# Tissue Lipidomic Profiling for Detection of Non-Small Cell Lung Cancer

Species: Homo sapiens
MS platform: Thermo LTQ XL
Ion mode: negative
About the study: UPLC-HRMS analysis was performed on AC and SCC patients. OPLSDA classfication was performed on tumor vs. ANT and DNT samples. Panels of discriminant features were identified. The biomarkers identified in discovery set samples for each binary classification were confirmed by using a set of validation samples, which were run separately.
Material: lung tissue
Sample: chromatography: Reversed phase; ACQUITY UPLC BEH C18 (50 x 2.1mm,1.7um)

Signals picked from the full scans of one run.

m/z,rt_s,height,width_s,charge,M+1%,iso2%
737.493,958,7.6e4,10,2,72,-
117.018,958,7.4e4,47,-,-,-
144.922,958,6.2e4,12,-,-,-
237.026,958,6.1e4,35,-,-,-
736.485,958,5.8e4,11,-,-,-
158.977,958,5.7e4,72,-,-,-
146.044,958,5.7e4,10,-,-,-
187.888,958,5.4e4,13,-,-,-
222.877,958,5.4e4,12,-,-,-
242.943,958,4.7e4,30,-,-,-
1166.372,958,3.9e4,5,2,116,-
711.477,958,3.8e4,5,-,-,-
167.835,958,3.8e4,17,-,-,-
183.999,958,3.7e4,28,-,-,-
163.060,958,3.7e4,24,-,-,-
210.949,958,3.5e4,12,-,-,-
216.879,958,3.4e4,8,-,-,-
229.915,958,3.4e4,14,-,-,-
219.878,958,3.3e4,23,-,-,-
230.031,958,3.2e4,74,-,-,-
713.494,958,3.2e4,7,-,-,-
1153.363,958,3.2e4,6,1,87,-
1180.384,958,3.0e4,7,-,-,-
229.936,958,2.9e4,42,-,-,-
288.072,960,1.5e5,16,-,-,-
256.954,960,1.4e5,53,-,-,-
165.018,960,1.4e5,29,-,-,-
217.047,960,1.3e5,16,-,-,-
308.098,960,1.3e5,12,-,-,-
387.114,960,1.2e5,12,-,-,-
1123.936,960,7.4e4,11,1,84,31
190.887,960,7.2e4,13,-,-,-
124.006,960,6.7e4,14,-,-,-
159.892,960,6.3e4,14,-,-,-
156.893,960,6.2e4,17,-,-,-
188.887,960,5.2e4,14,-,-,-
155.008,960,5.1e4,83,-,-,-
956.865,960,4.7e4,20,1,69,-
204.956,960,4.5e4,54,-,-,-
311.168,960,4.3e4,17,-,-,-
750.543,960,4.3e4,14,-,-,-
188.941,960,4.0e4,34,-,-,-
192.889,960,3.8e4,14,-,-,-
227.076,960,3.7e4,11,-,-,-
158.892,960,3.4e4,16,-,-,-
220.876,960,3.3e4,12,-,-,-
946.835,960,3.1e4,14,-,-,-
189.888,960,2.8e4,23,-,-,-
179.034,960,2.8e4,109,-,-,-
161.884,960,2.8e4,25,-,-,-
244.082,960,2.7e4,32,-,-,-
1154.874,960,2.6e4,5,-,-,-
230.955,960,2.6e4,25,-,-,-
115.919,961,3.7e5,61,-,-,-
468.135,961,1.8e5,35,1,24,-
162.892,961,9.4e4,16,-,-,-
160.891,961,7.0e4,12,-,-,-
1134.882,961,5.9e4,7,1,55,-
184.889,961,5.5e4,12,-,-,-
133.013,961,5.4e4,13,-,-,-
306.937,961,5.2e4,53,-,-,-
325.184,961,5.2e4,22,-,-,-
164.894,961,4.3e4,17,-,-,-
161.893,961,4.3e4,12,-,-,-
1097.921,961,4.2e4,10,1,63,-
306.083,961,4.1e4,19,-,-,-
135.969,961,4.0e4,60,-,-,-
206.020,961,3.9e4,42,-,-,-
722.512,961,3.6e4,25,-,-,-
139.997,961,3.5e4,36,-,-,-
377.085,962,2.3e5,28,-,-,-
136.998,962,2.1e5,60,-,-,-
152.993,962,1.3e5,155,-,-,-
1108.867,962,1.0e5,7,1,82,28
257.818,962,9.4e4,36,-,-,-
379.082,962,7.5e4,29,-,-,-
152.009,962,6.5e4,62,-,-,-
169.833,962,4.8e4,24,-,-,-
186.887,962,2.9e4,22,-,-,-
202.035,962,2.9e4,54,-,-,-
219.844,962,2.9e4,40,-,-,-
164.993,963,1.1e5,77,-,-,-
404.104,963,8.4e4,28,-,-,-
339.199,963,3.7e4,36,-,-,-
469.020,963,3.0e4,27,-,-,-
298.069,963,2.8e4,19,-,-,-
350.145,963,2.6e4,19,-,-,-
231.015,964,3.3e4,98,-,-,-
168.004,966,3.6e4,25,-,-,-
947.839,966,3.5e4,17,1,70,-
199.804,967,1.8e5,39,-,-,-
201.801,967,3.9e4,36,-,-,-
180.855,967,3.9e4,40,-,-,-
921.824,967,3.5e4,14,-,-,-
920.820,967,3.1e4,16,-,-,-
181.856,967,2.7e4,32,-,-,-
378.089,968,3.0e4,40,-,-,-
134.893,969,5.3e5,42,-,-,-
195.810,969,2.7e5,39,-,-,-
174.860,969,1.2e5,40,-,-,-
